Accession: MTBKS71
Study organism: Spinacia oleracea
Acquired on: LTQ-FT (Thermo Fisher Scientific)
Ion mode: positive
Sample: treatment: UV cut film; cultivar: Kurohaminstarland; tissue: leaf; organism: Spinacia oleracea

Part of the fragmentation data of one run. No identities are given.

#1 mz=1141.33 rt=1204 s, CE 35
HIGH, > 33 %: 1122.54, 1083.53, 1082.47 | MID, 8–33 %: 1123.59 | LOW, ≤ 8 %: 1112.53, 1055.58, 1054.42, 1012.40, 1011.67, 1011.03

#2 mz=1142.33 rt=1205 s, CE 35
HIGH, > 33 %: 1123.53, 1083.43 | MID, 8–33 %: 1124.57, 1084.51 | LOW, ≤ 8 %: 1055.45, 1050.97, 1012.46

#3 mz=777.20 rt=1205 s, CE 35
HIGH, > 33 %: 760.06, 751.85, 748.37, 725.12, 721.21, 718.93, 718.30, 702.67, 682.07, 607.06

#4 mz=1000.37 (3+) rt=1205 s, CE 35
HIGH, > 33 %: 982.70, 979.74, 975.61, 969.63, 920.89 | MID, 8–33 %: 1316.96, 983.36, 964.29, 960.57, 946.48

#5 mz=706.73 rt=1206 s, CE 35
HIGH, > 33 %: 688.94, 686.64, 683.52, 682.25, 680.19, 658.11, 650.18, 606.92, 600.89 | MID, 8–33 %: 654.74

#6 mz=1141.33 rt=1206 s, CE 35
HIGH, > 33 %: 1122.51, 1083.53, 1082.55 | MID, 8–33 %: 1123.60, 1081.75 | LOW, ≤ 8 %: 1112.52, 1054.57, 1012.47, 1011.41

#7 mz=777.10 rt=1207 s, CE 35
HIGH, > 33 %: 760.06, 752.20, 748.57, 606.96 | MID, 8–33 %: 757.88, 756.85, 754.63, 732.53, 724.89, 718.92

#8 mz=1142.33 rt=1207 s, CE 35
HIGH, > 33 %: 1083.43 | MID, 8–33 %: 1124.58, 1123.46, 1084.58 | LOW, ≤ 8 %: 1116.94, 1082.05, 1055.52, 1012.54, 930.37

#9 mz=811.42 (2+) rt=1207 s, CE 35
HIGH, > 33 %: 736.58, 680.09 | MID, 8–33 %: 1165.43, 1164.48, 788.13, 737.46, 722.60, 680.96, 666.51, 665.80

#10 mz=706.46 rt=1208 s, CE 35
HIGH, > 33 %: 691.03, 684.29, 683.33, 680.17, 678.70, 668.98, 658.24, 656.05, 606.94, 593.62

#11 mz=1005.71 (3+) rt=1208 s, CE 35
HIGH, > 33 %: 988.26, 985.37, 984.70, 980.66, 979.13, 975.47, 974.62, 969.46, 965.70, 920.31

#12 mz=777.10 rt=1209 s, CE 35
HIGH, > 33 %: 758.08, 752.06, 748.45, 739.46, 714.08, 682.21, 606.92 | MID, 8–33 %: 760.10, 746.60, 600.95

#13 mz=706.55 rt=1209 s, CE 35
HIGH, > 33 %: 684.25, 682.36, 678.61, 660.63, 658.34, 654.17, 611.97, 607.39, 606.74

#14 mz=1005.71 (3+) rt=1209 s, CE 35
HIGH, > 33 %: 1426.46, 1302.66, 988.19, 984.76, 980.64, 974.86, 965.59, 944.98, 926.10, 920.30

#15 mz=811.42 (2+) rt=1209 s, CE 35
HIGH, > 33 %: 736.55, 680.04 | MID, 8–33 %: 1222.52, 1165.45, 1164.43, 788.51, 737.41, 723.00, 722.32, 666.04

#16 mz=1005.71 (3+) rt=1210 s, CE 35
HIGH, > 33 %: 988.33, 985.02, 980.73, 974.97 | MID, 8–33 %: 979.30, 969.38, 965.29, 963.59, 960.07, 926.07

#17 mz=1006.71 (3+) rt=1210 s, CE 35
HIGH, > 33 %: 988.60, 985.25, 981.05, 969.54, 965.89 | MID, 8–33 %: 990.94, 975.75, 974.93, 945.72, 920.19

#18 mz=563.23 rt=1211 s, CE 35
HIGH, > 33 %: 545.36, 540.31, 534.41, 533.47, 519.15, 488.57, 476.06 | MID, 8–33 %: 474.12, 432.61, 420.16

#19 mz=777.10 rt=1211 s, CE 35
HIGH, > 33 %: 759.75, 756.40, 745.31, 719.06, 654.43, 606.93 | MID, 8–33 %: 761.93, 741.57, 739.73, 607.88

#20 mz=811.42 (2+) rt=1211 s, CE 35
HIGH, > 33 %: 736.57, 680.12 | MID, 8–33 %: 1221.50, 1165.49, 1164.48, 788.15, 737.33, 722.67, 681.07, 666.10

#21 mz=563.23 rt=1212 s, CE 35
HIGH, > 33 %: 554.27, 545.15, 532.31, 526.24, 513.30, 501.91, 426.40, 401.13, 391.13, 229.35

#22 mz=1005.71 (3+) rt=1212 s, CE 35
HIGH, > 33 %: 988.78, 988.13, 984.98, 980.75, 975.16, 968.94, 963.29, 926.19 | MID, 8–33 %: 978.95, 969.67

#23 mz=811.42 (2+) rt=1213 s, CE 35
HIGH, > 33 %: 736.52, 680.03 | MID, 8–33 %: 1222.48, 1165.48, 1164.46, 788.50, 737.45, 722.60, 680.91, 666.00

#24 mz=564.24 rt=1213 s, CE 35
HIGH, > 33 %: 551.72, 542.42, 540.88, 538.69, 534.55, 533.13, 482.71, 473.50, 433.27, 334.22

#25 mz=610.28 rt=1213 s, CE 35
HIGH, > 33 %: 448.20, 397.21 | MID, 8–33 %: 577.25, 449.19, 436.19, 398.24, 368.18, 365.21, 236.11, 195.10

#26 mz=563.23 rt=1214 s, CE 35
HIGH, > 33 %: 534.28, 503.40, 413.29, 401.30 | MID, 8–33 %: 546.10, 545.21, 518.70, 412.10, 383.01, 250.35

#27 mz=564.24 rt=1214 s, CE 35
HIGH, > 33 %: 548.14, 547.38, 546.29, 542.35, 534.77, 485.19, 472.03, 471.09, 422.15 | MID, 8–33 %: 541.50

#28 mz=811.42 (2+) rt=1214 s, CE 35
HIGH, > 33 %: 736.60, 680.09 | MID, 8–33 %: 1165.48, 1164.49, 788.17, 737.46, 722.64, 680.82, 666.49, 665.82

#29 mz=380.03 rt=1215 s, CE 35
HIGH, > 33 %: 312.00, 311.20 | MID, 8–33 %: 310.14

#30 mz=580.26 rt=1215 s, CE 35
HIGH, > 33 %: 548.33, 368.20, 367.16 | MID, 8–33 %: 567.67, 550.72, 509.96, 397.06, 336.29, 335.44, 195.27

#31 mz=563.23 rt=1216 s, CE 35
HIGH, > 33 %: 534.13 | MID, 8–33 %: 545.41, 534.82, 531.39, 509.33, 488.63, 475.35, 361.71, 204.39, 183.41

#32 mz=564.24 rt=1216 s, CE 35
HIGH, > 33 %: 542.53, 535.33, 534.48, 532.89, 497.38, 482.74, 462.31, 315.42 | MID, 8–33 %: 550.43, 516.19

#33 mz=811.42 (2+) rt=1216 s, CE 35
HIGH, > 33 %: 736.97, 736.30, 680.43 | MID, 8–33 %: 1221.49, 1165.43, 1164.41, 788.11, 722.61, 679.72, 666.52

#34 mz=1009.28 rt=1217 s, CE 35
HIGH, > 33 %: 508.92, 347.11, 339.05 | MID, 8–33 %: 992.43, 991.62, 964.81, 841.34, 670.86, 561.26, 331.97

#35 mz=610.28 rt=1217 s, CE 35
HIGH, > 33 %: 448.17, 397.25 | MID, 8–33 %: 577.22, 449.17, 436.15, 398.27, 368.17, 365.25, 236.18, 195.15

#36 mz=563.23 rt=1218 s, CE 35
HIGH, > 33 %: 533.69, 531.44 | MID, 8–33 %: 545.48, 535.78, 527.46, 519.19, 507.65, 432.47, 405.11, 400.65

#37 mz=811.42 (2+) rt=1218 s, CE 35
HIGH, > 33 %: 736.84, 736.23, 680.01 | MID, 8–33 %: 1165.46, 1164.45, 788.09, 737.47, 723.02, 680.91, 666.47

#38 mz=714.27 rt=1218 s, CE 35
HIGH, > 33 %: 697.00 | MID, 8–33 %: 695.14, 678.56, 561.12

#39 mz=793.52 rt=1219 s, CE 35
HIGH, > 33 %: 774.37, 772.53, 761.32, 747.75, 746.80 | MID, 8–33 %: 765.17

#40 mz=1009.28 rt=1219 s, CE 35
HIGH, > 33 %: 347.04 | MID, 8–33 %: 990.99, 987.48, 974.82, 964.51, 959.61, 913.38, 749.50, 339.09, 332.27

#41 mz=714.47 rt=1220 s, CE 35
HIGH, > 33 %: 697.06, 685.44, 678.45, 643.63, 561.37 | MID, 8–33 %: 359.89

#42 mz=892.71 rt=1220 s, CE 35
HIGH, > 33 %: 871.04, 868.72 | MID, 8–33 %: 876.57, 860.61, 856.35, 854.71, 852.27, 836.93, 796.64, 747.20

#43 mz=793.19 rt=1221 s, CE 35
HIGH, > 33 %: 774.48, 772.37, 747.49 | MID, 8–33 %: 770.39, 761.59

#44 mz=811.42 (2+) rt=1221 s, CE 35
HIGH, > 33 %: 736.84, 736.23, 680.07 | MID, 8–33 %: 1165.48, 1164.39, 788.12, 737.53, 723.11, 680.93, 666.10

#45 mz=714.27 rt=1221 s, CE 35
HIGH, > 33 %: 696.99, 693.38, 678.38, 561.05 | MID, 8–33 %: 690.44, 685.40

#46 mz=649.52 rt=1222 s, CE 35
HIGH, > 33 %: 633.76 | MID, 8–33 %: 634.92, 632.09, 561.08, 531.66 | LOW, ≤ 8 %: 472.99, 360.16

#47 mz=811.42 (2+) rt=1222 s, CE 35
HIGH, > 33 %: 736.53, 680.46, 679.72 | MID, 8–33 %: 1221.46, 1165.48, 1164.44, 788.14, 737.42, 722.59, 666.08

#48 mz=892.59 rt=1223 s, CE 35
HIGH, > 33 %: 876.06, 871.41, 868.59, 866.51, 856.90, 747.53 | MID, 8–33 %: 861.28, 843.46

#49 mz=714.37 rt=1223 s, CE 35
HIGH, > 33 %: 696.79, 561.04 | MID, 8–33 %: 697.76, 690.79, 685.41, 676.39, 396.52

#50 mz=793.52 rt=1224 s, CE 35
HIGH, > 33 %: 774.50 | MID, 8–33 %: 772.40, 768.57, 750.76, 747.77, 741.85, 360.02

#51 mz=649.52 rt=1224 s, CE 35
HIGH, > 33 %: 633.84 | MID, 8–33 %: 636.18, 625.19, 561.09

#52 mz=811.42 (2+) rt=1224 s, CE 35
HIGH, > 33 %: 736.95, 736.20, 680.02, 666.06 | MID, 8–33 %: 1221.42, 1165.46, 1164.41, 788.07, 722.30, 681.01

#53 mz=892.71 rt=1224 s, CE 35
HIGH, > 33 %: 870.86, 868.96, 747.84 | MID, 8–33 %: 860.73, 856.61, 854.24

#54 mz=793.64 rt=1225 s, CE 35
HIGH, > 33 %: 774.41, 772.00, 761.39, 750.48, 748.20

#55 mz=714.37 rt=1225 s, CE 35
HIGH, > 33 %: 697.10, 695.20, 678.35, 643.79, 561.03, 359.99

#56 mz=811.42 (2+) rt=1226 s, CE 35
HIGH, > 33 %: 736.53, 680.08 | MID, 8–33 %: 1221.47, 1165.48, 1164.43, 1065.37, 787.95, 737.32, 723.07, 666.05

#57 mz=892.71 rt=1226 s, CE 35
HIGH, > 33 %: 875.58, 870.87, 869.42, 868.70, 866.47, 861.86, 860.91, 856.73, 854.51, 847.67

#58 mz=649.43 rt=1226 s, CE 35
HIGH, > 33 %: 633.92 | MID, 8–33 %: 561.92, 561.09 | LOW, ≤ 8 %: 635.08, 611.66, 540.61, 471.29, 332.22

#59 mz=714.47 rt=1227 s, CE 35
HIGH, > 33 %: 697.09 | MID, 8–33 %: 700.18, 695.04, 685.72, 561.03, 396.43

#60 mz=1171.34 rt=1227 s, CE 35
HIGH, > 33 %: 1153.90, 714.10
